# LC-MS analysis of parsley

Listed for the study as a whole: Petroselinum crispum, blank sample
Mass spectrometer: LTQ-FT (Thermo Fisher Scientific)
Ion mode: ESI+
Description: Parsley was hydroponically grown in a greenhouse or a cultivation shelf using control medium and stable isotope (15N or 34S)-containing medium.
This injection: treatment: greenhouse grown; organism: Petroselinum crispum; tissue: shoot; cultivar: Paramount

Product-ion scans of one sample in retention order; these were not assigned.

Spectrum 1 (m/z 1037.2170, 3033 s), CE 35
Ion m/z	Relative intensity
389.2519	0.10
521.2413	1.00
846.3682	0.34
847.0461	0.14
863.9960	0.18
875.0858	0.44
903.2815	0.27
909.3596	0.13
977.1118	0.27
995.2960	0.34

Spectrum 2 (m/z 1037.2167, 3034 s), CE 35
Ion m/z	Relative intensity
433.9001	0.63
521.0938	0.51
542.4008	0.47
561.2030	1.00
742.2962	0.60
747.3315	0.90
790.0486	0.69
822.2754	0.47
840.0135	0.69
850.3722	0.74
860.9510	0.57
863.2074	0.70
866.6670	0.65
888.6693	0.47
939.1588	0.60
967.0212	0.55
1006.1973	0.78
1020.1366	0.77

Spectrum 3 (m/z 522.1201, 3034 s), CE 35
Ion m/z	Relative intensity
271.1939	0.77
272.0946	1.00
273.0490	0.80
274.1729	0.57
433.0756	0.02
434.0894	0.10
435.1673	0.21
436.0701	0.37
477.2792	0.04
478.1215	0.07
504.1313	0.07

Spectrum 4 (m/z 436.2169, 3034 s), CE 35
Ion m/z	Relative intensity
173.0090	0.09
197.8369	0.05
225.1706	0.09
231.2396	0.07
256.1411	0.10
271.1266	0.15
271.9972	0.93
273.1578	0.63
274.1289	1.00
297.1434	0.07
300.1696	0.09
301.3650	0.07
339.9486	0.19
400.3491	0.08
406.8765	0.10
407.9612	0.17
418.2799	0.52
427.3678	0.18

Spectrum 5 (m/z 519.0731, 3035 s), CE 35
Ion m/z	Relative intensity
271.0544	1.00
433.0905	0.22
475.1676	0.03
501.1891	0.02

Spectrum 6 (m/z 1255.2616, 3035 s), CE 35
Ion m/z	Relative intensity
585.0811	0.13
590.9479	0.24
875.2854	1.00
910.8175	0.25

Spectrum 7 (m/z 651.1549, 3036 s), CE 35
Ion m/z	Relative intensity
271.0684	1.00
403.1896	0.02
433.0560	0.05
475.0984	0.03
519.0947	0.60
565.1415	0.05

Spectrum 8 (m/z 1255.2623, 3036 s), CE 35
Ion m/z	Relative intensity
513.4313	0.61
833.4910	0.32
1042.1382	1.00
1193.6881	0.53
1211.6860	0.26
1237.3907	0.42

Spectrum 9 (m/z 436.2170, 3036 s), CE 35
Ion m/z	Relative intensity
165.9439	0.04
271.0900	0.35
272.1252	0.72
273.1754	0.53
274.1395	1.00
286.2302	0.07
290.0277	0.05
324.6614	0.11
341.3405	0.04
358.9951	0.06
370.8848	0.16
373.2789	0.05
392.2370	0.05
400.3315	0.10
406.1121	0.07
409.2691	0.07
418.2716	0.31
427.1286	0.10

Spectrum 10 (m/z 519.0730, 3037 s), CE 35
Ion m/z	Relative intensity
271.0783	1.00
433.0634	0.23
475.0950	0.04
501.1320	0.03

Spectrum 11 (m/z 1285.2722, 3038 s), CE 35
Ion m/z	Relative intensity
567.1278	0.73
738.2205	0.91
749.0222	0.40
915.5488	0.36
1135.1323	0.26
1241.2507	1.00

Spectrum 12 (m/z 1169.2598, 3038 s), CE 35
Ion m/z	Relative intensity
670.3137	0.84
790.4851	0.72
850.7185	0.43
992.5623	0.55
1125.4824	1.00

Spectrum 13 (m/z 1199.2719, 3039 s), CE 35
Ion m/z	Relative intensity
620.3228	0.31
708.4440	0.36
929.5585	0.28
1067.5637	0.29
1137.7494	0.54
1155.4895	1.00
1180.6526	0.43

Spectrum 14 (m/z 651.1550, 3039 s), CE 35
Ion m/z	Relative intensity
271.0562	1.00
272.0816	0.80
404.2440	0.02
433.2010	0.04
434.1734	0.06
475.0920	0.02
476.0884	0.03
502.1755	0.02
519.1311	0.31
520.1487	0.85
565.2863	0.03
566.1973	0.08

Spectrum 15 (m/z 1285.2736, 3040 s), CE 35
Ion m/z	Relative intensity
771.0229	0.67
792.1544	0.54
992.4354	0.74
1037.0359	0.67
1047.2468	0.94
1121.0249	1.00

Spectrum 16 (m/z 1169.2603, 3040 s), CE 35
Ion m/z	Relative intensity
604.9462	0.60
760.9980	1.00

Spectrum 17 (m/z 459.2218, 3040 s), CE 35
Ion m/z	Relative intensity
135.0379	0.11
136.9917	0.04
175.1601	0.20
193.0424	0.43
211.0254	1.00
264.8302	0.03
275.0161	0.03
278.9468	0.04
307.0240	0.05
313.0472	0.03
324.8353	0.03
363.1513	0.03
384.8827	0.03
405.2957	0.04
423.2699	0.10
437.7202	0.05
441.1425	0.22
444.0768	0.06

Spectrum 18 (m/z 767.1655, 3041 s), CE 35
Ion m/z	Relative intensity
229.0013	0.04
258.1201	0.15
260.1676	0.06
286.0235	0.06
288.1232	0.05
301.1587	1.00
302.1039	0.54
303.1425	0.58
465.1418	0.06
520.2238	0.06
521.2744	0.06
549.1411	0.26
550.0893	0.32
551.1938	0.77
682.4048	0.11
683.1845	0.30
725.2173	0.11
751.0938	0.13

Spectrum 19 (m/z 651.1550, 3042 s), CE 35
Ion m/z	Relative intensity
271.0493	1.00
272.1223	0.91
404.1954	0.04
433.0833	0.02
434.1653	0.07
475.0683	0.02
476.1283	0.04
519.0576	0.28
520.0858	0.92
565.2467	0.03
566.1553	0.10

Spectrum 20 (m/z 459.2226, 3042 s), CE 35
Ion m/z	Relative intensity
135.0440	0.16
165.0705	0.07
172.9608	0.05
174.9472	0.22
192.9908	0.29
211.0170	1.00
307.0389	0.06
325.2949	0.11
326.9239	0.08
335.1516	0.09
371.3004	0.05
393.1979	0.09
415.2564	0.13
423.0879	0.15
431.2265	0.17
441.1019	0.28
442.0400	0.13
450.7610	0.15

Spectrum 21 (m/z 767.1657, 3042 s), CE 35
Ion m/z	Relative intensity
229.0341	0.05
258.0098	0.09
259.1797	0.05
286.0967	0.07
301.0311	1.00
302.1334	0.85
303.1530	0.60
463.1965	0.05
465.1136	0.09
507.1199	0.05
521.1103	0.07
549.1566	0.22
550.0949	0.31
551.1903	0.78
682.3928	0.11
683.1686	0.37
725.1472	0.11
751.0954	0.12

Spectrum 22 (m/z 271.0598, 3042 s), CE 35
Ion m/z	Relative intensity
119.0488	0.04
120.9845	0.03
145.0074	0.10
152.9428	0.45
154.0517	0.02
162.9137	0.02
185.1199	0.02
186.9581	0.01
203.0469	0.11
204.1127	0.01
211.0923	0.01
224.9846	0.18
226.0226	0.01
229.0810	0.16
230.1045	0.01
243.0578	0.03
253.1562	0.01
271.0637	1.00

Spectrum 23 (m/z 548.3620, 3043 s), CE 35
Ion m/z	Relative intensity
177.1340	0.04
190.9330	0.15
234.8005	0.11
264.9897	0.02
278.9460	0.09
309.0718	0.05
323.0290	0.12
367.0013	0.08
411.0831	0.08
455.1260	0.03
512.2382	0.05
521.3537	0.02
530.4272	1.00
531.2684	0.53
539.3101	0.02

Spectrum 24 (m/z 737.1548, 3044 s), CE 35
Ion m/z	Relative intensity
271.0766	0.66
403.2277	0.02
519.0826	0.13
561.0998	0.05
605.0692	1.00
651.0831	0.04

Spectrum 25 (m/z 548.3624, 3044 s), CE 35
Ion m/z	Relative intensity
161.1166	0.03
190.8665	0.23
209.1543	0.04
234.9384	0.12
264.9612	0.06
279.0682	0.19
301.2000	0.04
309.2723	0.06
322.9553	0.26
353.2392	0.05
366.6789	0.08
429.2798	0.04
455.3103	0.05
495.3259	0.03
499.0223	0.04
512.4449	0.05
530.4172	0.79
531.1631	1.00

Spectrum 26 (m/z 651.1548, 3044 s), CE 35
Ion m/z	Relative intensity
271.1151	1.00
272.1019	0.59
273.0520	0.52
405.2517	0.02
433.0606	0.02
434.1266	0.03
435.1595	0.07
477.1657	0.05
503.0580	0.02
519.1425	0.15
520.3737	0.48
521.1449	0.73
567.1155	0.08
609.1793	0.03
617.1339	0.02
635.1639	0.03

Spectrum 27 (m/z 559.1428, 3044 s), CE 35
Ion m/z	Relative intensity
335.3498	0.31
391.3502	0.27
396.1749	0.29
397.1415	0.68
405.2369	0.72
411.3641	0.24
439.3554	0.21
473.3250	0.26
477.1808	0.21
495.5382	0.46
502.3232	0.30
512.2451	0.39
514.8597	1.00
515.5673	0.22
522.3107	0.74
529.1199	0.43
540.2872	0.69
541.1622	0.84

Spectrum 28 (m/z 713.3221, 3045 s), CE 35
Ion m/z	Relative intensity
270.9886	0.72
273.2381	0.14
331.0837	0.20
395.1797	0.14
435.1974	0.22
455.3406	0.13
486.3284	0.13
533.2758	0.19
537.2155	0.16
549.0168	0.15
551.3538	0.25
581.2565	0.28
653.3996	0.15
669.3181	0.17
677.0164	0.25
681.4790	0.13
695.0223	1.00
695.9929	0.13

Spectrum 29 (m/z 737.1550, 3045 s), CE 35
Ion m/z	Relative intensity
271.0768	0.71
403.2178	0.02
519.0482	0.15
561.0703	0.06
605.0779	1.00
651.0016	0.06

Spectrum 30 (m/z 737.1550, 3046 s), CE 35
Ion m/z	Relative intensity
271.1032	0.79
272.1784	0.15
403.1128	0.03
519.0552	0.13
520.1444	0.05
561.1011	0.05
562.2017	0.02
605.0807	1.00
606.0900	0.41
651.0330	0.06
652.0803	0.03

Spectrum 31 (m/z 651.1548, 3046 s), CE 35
Ion m/z	Relative intensity
271.0341	1.00
272.0869	0.66
273.1704	0.60
433.0424	0.03
434.2341	0.04
435.1411	0.05
475.9252	0.03
476.9877	0.04
503.1820	0.03
519.0663	0.18
520.0894	0.27
521.1010	0.98
566.1881	0.03
567.0793	0.09
608.8155	0.02
609.4312	0.04
635.2575	0.03

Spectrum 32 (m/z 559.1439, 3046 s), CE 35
Ion m/z	Relative intensity
240.8034	0.28
309.1391	0.34
310.3788	0.36
361.1789	0.41
389.2970	0.30
393.1334	0.58
394.1839	0.22
397.2391	0.80
485.2509	0.34
499.1989	0.46
512.2794	0.22
514.5150	0.57
515.3508	0.98
527.4453	0.39
540.4721	1.00
541.6573	0.34
544.3110	0.25
549.9276	0.45

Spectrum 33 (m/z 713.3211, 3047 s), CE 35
Ion m/z	Relative intensity
262.9187	0.10
271.0834	1.00
272.0411	0.71
273.1501	0.32
333.2178	0.09
433.1577	0.24
434.1098	0.38
435.0418	0.37
533.3620	0.09
537.0345	0.12
551.2992	0.14
581.1094	0.19
584.3823	0.14
609.4530	0.07
677.4631	0.11
680.8511	0.08
694.4874	0.21
695.3165	0.20

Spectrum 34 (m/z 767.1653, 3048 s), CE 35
Ion m/z	Relative intensity
258.0898	0.05
286.0609	0.03
301.0941	1.00
463.1068	0.05
505.1688	0.03
519.2270	0.05
549.0836	0.57
635.0692	0.06
681.1172	0.17
723.0856	0.03
749.0547	0.04

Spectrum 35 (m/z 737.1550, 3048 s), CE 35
Ion m/z	Relative intensity
271.0679	0.78
272.0803	0.18
403.1470	0.03
519.0988	0.19
520.1171	0.08
561.0532	0.05
562.2053	0.02
605.1304	1.00
606.0967	0.44
651.1141	0.06
652.0491	0.03

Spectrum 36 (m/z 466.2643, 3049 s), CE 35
Ion m/z	Relative intensity
137.0749	0.20
162.0516	0.05
201.0291	0.04
240.8573	0.05
259.1003	0.30
272.1194	0.05
290.0820	0.06
295.0387	1.00
316.9261	0.65
362.0856	0.05
368.1259	0.04
422.2835	0.05
430.2301	0.05
431.1297	0.04
438.7979	0.04
448.1728	0.58
448.9090	0.55
449.8562	0.04

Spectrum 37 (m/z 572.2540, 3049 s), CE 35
Ion m/z	Relative intensity
213.0566	0.05
230.9951	0.65
249.0648	0.49
260.8338	0.10
273.0451	0.05
285.0760	0.05
302.9290	0.21
320.9529	0.06
342.9733	0.21
360.3447	0.13
361.0567	0.34
370.8606	0.07
389.1292	0.59
406.3326	0.25
406.9555	0.75
424.7197	1.00
553.2171	0.05
554.2168	0.05

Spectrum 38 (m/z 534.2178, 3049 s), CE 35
Ion m/z	Relative intensity
199.1089	0.27
204.9625	0.25
286.1638	0.16
354.3538	0.22
367.0405	0.13
370.2867	0.10
371.4474	0.12
381.1857	0.11
383.7577	0.26
384.7283	0.19
469.2271	0.10
470.6909	0.10
488.3687	0.58
515.3734	0.19
516.5925	0.67
517.3642	1.00
519.1999	0.16
525.0715	0.19

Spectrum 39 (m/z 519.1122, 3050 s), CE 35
Ion m/z	Relative intensity
271.0284	1.00
433.0175	0.22
475.0649	0.03
501.1582	0.03

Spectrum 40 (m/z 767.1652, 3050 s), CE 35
Ion m/z	Relative intensity
229.0894	0.02
258.1592	0.04
286.1653	0.03
301.0477	1.00
463.1677	0.05
505.2159	0.03
519.2012	0.06
531.0361	0.02
549.0543	0.52
635.1617	0.08
681.0603	0.17
723.0663	0.04
749.1298	0.04

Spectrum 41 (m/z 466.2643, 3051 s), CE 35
Ion m/z	Relative intensity
136.9862	0.20
241.0280	0.04
241.7414	0.04
255.2520	0.05
258.9057	0.30
276.9561	0.07
294.9501	1.00
315.0924	0.04
316.2631	0.14
316.8848	0.46
340.0347	0.05
399.7021	0.04
405.8571	0.07
408.8559	0.04
430.3622	0.05
431.1185	0.07
448.3272	0.60
449.0569	0.46

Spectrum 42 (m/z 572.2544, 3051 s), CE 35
Ion m/z	Relative intensity
212.9340	0.09
230.9950	0.81
248.1442	0.10
248.9987	0.57
260.8421	0.11
273.0526	0.08
285.1631	0.08
303.0120	0.26
342.9775	0.33
360.2719	0.12
360.9594	0.54
370.9001	0.10
388.8835	0.79
396.1024	0.08
406.2328	0.29
406.9811	0.98
424.1658	0.18
424.9088	1.00

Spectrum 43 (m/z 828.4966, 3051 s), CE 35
Ion m/z	Relative intensity
235.0200	0.09
278.9859	0.17
321.1216	0.02
322.9381	0.15
353.1698	0.02
366.9342	0.17
410.9932	0.17
455.1269	0.09
499.0767	0.06
542.9714	0.05
586.9307	0.06
631.0447	0.03
673.1971	0.02
675.0658	0.06
707.2244	0.03
792.9948	1.00
810.1844	0.03

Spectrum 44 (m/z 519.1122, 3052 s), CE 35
Ion m/z	Relative intensity
271.0471	1.00
433.0477	0.21
475.0828	0.04
501.1988	0.02

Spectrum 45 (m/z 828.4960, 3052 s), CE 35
Ion m/z	Relative intensity
235.0688	0.06
278.9433	0.25
309.0842	0.03
322.9598	0.12
366.9674	0.24
410.8575	0.21
454.8515	0.10
498.7515	0.05
543.2512	0.11
587.0073	0.06
630.8101	0.04
631.4575	0.03
673.1412	0.04
675.0170	0.15
706.9200	0.06
792.5186	0.32
793.1974	1.00
810.1506	0.04

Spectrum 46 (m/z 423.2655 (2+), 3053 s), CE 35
Ion m/z	Relative intensity
126.9614	0.11
173.0648	0.16
201.1379	0.11
261.2769	0.23
264.3054	0.11
284.3953	0.27
289.0634	0.11
291.3149	0.16
305.2998	0.27
345.2245	0.12
361.2134	0.25
379.2170	0.22
380.3565	0.11
387.2191	0.14
395.3773	0.28
396.4397	0.21
405.4327	1.00
414.7589	0.13

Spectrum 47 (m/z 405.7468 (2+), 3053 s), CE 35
Ion m/z	Relative intensity
190.0583	0.17
214.5853	0.24
227.1455	0.21
258.2378	0.37
263.5526	0.35
288.1819	0.21
301.1564	0.22
317.6784	0.18
319.1104	0.31
335.9982	0.20
339.2522	0.32
343.0438	0.20
377.1950	0.26
387.3020	0.85
388.0862	1.00
389.1922	0.19
490.4505	0.25
534.2183	0.17

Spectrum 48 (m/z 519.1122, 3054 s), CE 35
Ion m/z	Relative intensity
271.0887	0.63
272.0510	1.00
433.0486	0.06
434.0883	0.29
476.2685	0.04
502.0943	0.04

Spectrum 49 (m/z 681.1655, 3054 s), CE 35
Ion m/z	Relative intensity
258.0082	0.03
286.0549	0.09
301.0975	1.00
463.1262	0.05
505.1354	0.03
549.0995	0.49
595.1010	0.06

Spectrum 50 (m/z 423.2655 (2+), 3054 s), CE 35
Ion m/z	Relative intensity
165.0884	0.09
205.1832	0.10
245.5493	0.09
261.0441	0.06
262.0896	0.12
283.3764	0.06
294.2182	0.15
301.1354	0.09
341.3105	0.10
355.2712	0.08
362.7528	0.10
365.3429	0.19
377.0304	0.09
377.7671	0.07
395.5261	0.10
405.3023	1.00
408.0810	0.26
409.3656	0.10

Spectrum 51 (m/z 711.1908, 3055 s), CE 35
Ion m/z	Relative intensity
261.1227	0.05
271.0399	1.00
279.0242	0.02
313.1578	0.02
321.0854	0.04
365.1334	0.04
409.0761	0.03
433.0740	0.53
549.2713	0.09
692.2468	0.03
693.2918	0.03

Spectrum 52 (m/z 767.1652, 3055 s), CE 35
Ion m/z	Relative intensity
258.1075	0.11
286.0556	0.05
287.0772	0.06
301.0824	1.00
302.0551	0.95
464.0336	0.04
519.1339	0.04
520.2658	0.09
549.1006	0.32
550.1292	0.71
605.3881	0.07
606.4129	0.04
635.3219	0.06
636.2240	0.17
638.3066	0.04
681.5248	0.11
682.1673	0.12
750.1629	0.08

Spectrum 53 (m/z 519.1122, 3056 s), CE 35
Ion m/z	Relative intensity
271.0824	0.95
272.1053	1.00
433.0581	0.10
434.0485	0.26
476.1295	0.05
502.2147	0.03

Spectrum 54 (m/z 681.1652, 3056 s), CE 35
Ion m/z	Relative intensity
258.0800	0.02
286.0419	0.09
301.0357	1.00
463.0338	0.04
505.1603	0.04
549.0814	0.49
595.0157	0.06

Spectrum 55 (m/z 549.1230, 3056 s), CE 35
Ion m/z	Relative intensity
301.0916	1.00
463.0714	0.23
505.1236	0.05
530.9957	0.05

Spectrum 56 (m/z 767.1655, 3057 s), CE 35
Ion m/z	Relative intensity
258.0710	0.08
259.1270	0.03
286.1591	0.05
287.2029	0.04
301.1623	1.00
302.1271	0.84
464.0336	0.05
506.1737	0.03
519.1197	0.03
520.2283	0.06
549.0914	0.25
550.1318	0.71
605.4445	0.07
635.1378	0.06
636.1051	0.26
681.1635	0.04
682.1126	0.15
750.2214	0.05

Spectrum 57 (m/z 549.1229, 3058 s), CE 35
Ion m/z	Relative intensity
301.0894	1.00
463.0476	0.23
505.0712	0.05
531.0286	0.04

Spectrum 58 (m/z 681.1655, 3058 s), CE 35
Ion m/z	Relative intensity
286.1196	0.09
301.0952	1.00
302.1158	0.23
433.1666	0.02
463.0597	0.04
505.0513	0.03
549.1188	0.47
550.0914	0.16
595.0377	0.07
596.1022	0.03

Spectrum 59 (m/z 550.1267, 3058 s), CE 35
Ion m/z	Relative intensity
301.1594	1.00
302.0961	0.13
463.0550	0.24
464.0549	0.05
505.0540	0.05
531.0858	0.03

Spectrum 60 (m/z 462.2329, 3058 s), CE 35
Ion m/z	Relative intensity
132.9784	0.10
151.0957	0.33
160.8013	0.07
175.0046	0.17
193.0336	0.10
217.0921	0.10
229.1137	0.06
246.9745	0.25
258.9214	0.10
265.0872	1.00
282.9626	0.77
294.9176	0.23
313.3037	0.07
315.1714	0.09
408.9975	0.16
426.8188	0.07
444.0629	0.37
444.9684	0.14

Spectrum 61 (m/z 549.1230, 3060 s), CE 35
Ion m/z	Relative intensity
301.1161	1.00
302.1232	0.10
463.1323	0.21
464.0837	0.03
505.1087	0.05
531.1047	0.03

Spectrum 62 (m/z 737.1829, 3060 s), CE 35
Ion m/z	Relative intensity
271.0764	1.00
433.1569	0.05
475.2453	0.03
489.1786	0.04
519.0982	0.76
605.1807	0.34
651.0656	0.06

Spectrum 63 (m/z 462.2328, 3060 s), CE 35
Ion m/z	Relative intensity
133.0992	0.12
151.0119	0.34
175.1763	0.15
192.9777	0.10
198.9714	0.08
217.1116	0.21
229.1884	0.09
247.0534	0.13
265.1115	1.00
283.0608	0.95
294.8907	0.10
312.8823	0.17
405.1870	0.20
409.0645	0.15
412.8624	0.10
443.8811	0.10
444.4922	0.20
445.2244	0.17

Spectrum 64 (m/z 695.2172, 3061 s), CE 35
Ion m/z	Relative intensity
258.0865	0.02
286.1730	0.09
301.1161	1.00
462.9942	0.56
533.1793	0.06
676.2176	0.03
677.3023	0.03

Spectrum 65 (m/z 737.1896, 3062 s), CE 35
Ion m/z	Relative intensity
271.1055	1.00
433.1050	0.08
475.1325	0.04
489.1495	0.04
519.1830	0.94
605.1492	0.21
651.0577	0.07

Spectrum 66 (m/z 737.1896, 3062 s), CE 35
Ion m/z	Relative intensity
271.0820	1.00
272.0410	0.37
433.0096	0.07
434.1157	0.05
475.1344	0.03
489.2152	0.06
490.2874	0.02
519.1384	1.00
520.1060	0.57
605.0782	0.18
606.1810	0.17
651.0313	0.05
652.1425	0.05

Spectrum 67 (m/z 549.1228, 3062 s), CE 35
Ion m/z	Relative intensity
301.0833	0.83
302.0408	0.68
303.1317	1.00
463.0745	0.07
464.2146	0.13
465.1667	0.46
507.2045	0.13
533.1483	0.07

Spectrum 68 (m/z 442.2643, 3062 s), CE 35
Ion m/z	Relative intensity
133.0501	0.02
147.1034	0.03
191.0020	0.04
221.0919	0.02
235.1280	0.08
279.0814	0.05
323.0476	0.05
367.1057	0.05
379.1982	0.04
425.1256	1.00

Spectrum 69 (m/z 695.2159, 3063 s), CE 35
Ion m/z	Relative intensity
258.1065	0.02
286.0206	0.08
301.0257	1.00
463.0520	0.61
533.2556	0.05
676.1432	0.03
677.2100	0.05

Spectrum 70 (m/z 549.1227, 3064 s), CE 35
Ion m/z	Relative intensity
301.1401	0.65
302.1257	1.00
303.2021	0.19
463.2378	0.09
464.0588	0.33
465.1352	0.08
506.1428	0.09
532.0546	0.05

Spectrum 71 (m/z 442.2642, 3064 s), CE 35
Ion m/z	Relative intensity
147.0306	0.02
190.9969	0.04
235.0752	0.07
278.9846	0.07
323.0872	0.05
367.1248	0.05
379.1165	0.03
425.2025	1.00

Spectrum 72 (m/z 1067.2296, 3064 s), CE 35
Ion m/z	Relative intensity
548.7018	0.16
577.4307	0.32
583.5032	0.09
610.9495	0.18
638.5651	0.19
745.6198	0.33
753.3583	0.10
799.7153	0.19
803.2107	0.13
886.4564	0.25
891.0449	0.37
904.3063	1.00
1005.2026	0.12
1016.7758	0.17
1019.7300	0.19
1023.5576	0.28
1035.7341	0.24
1049.5709	0.36

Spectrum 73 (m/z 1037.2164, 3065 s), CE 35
Ion m/z	Relative intensity
535.2183	0.20
588.3806	0.25
634.3913	0.21
677.4548	0.15
718.0131	0.17
748.4929	0.13
844.6476	0.13
857.6473	0.44
860.3025	0.30
875.6671	0.29
899.7744	0.90
913.9706	0.14
932.3220	0.49
956.8191	0.86
961.3550	0.42
966.7742	1.00
1008.4546	0.21
1018.1266	0.16

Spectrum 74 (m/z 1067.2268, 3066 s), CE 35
Ion m/z	Relative intensity
355.4294	0.26
381.3628	0.36
530.1841	0.30
537.4163	0.50
621.0776	0.23
687.4562	0.34
863.7742	0.23
891.3160	0.22
904.2908	1.00
905.5620	0.24
917.3767	0.22
937.2924	0.75
996.2263	0.23
1005.4971	0.32
1019.4202	0.41
1023.0996	0.47
1049.0759	0.24
1057.4614	0.85
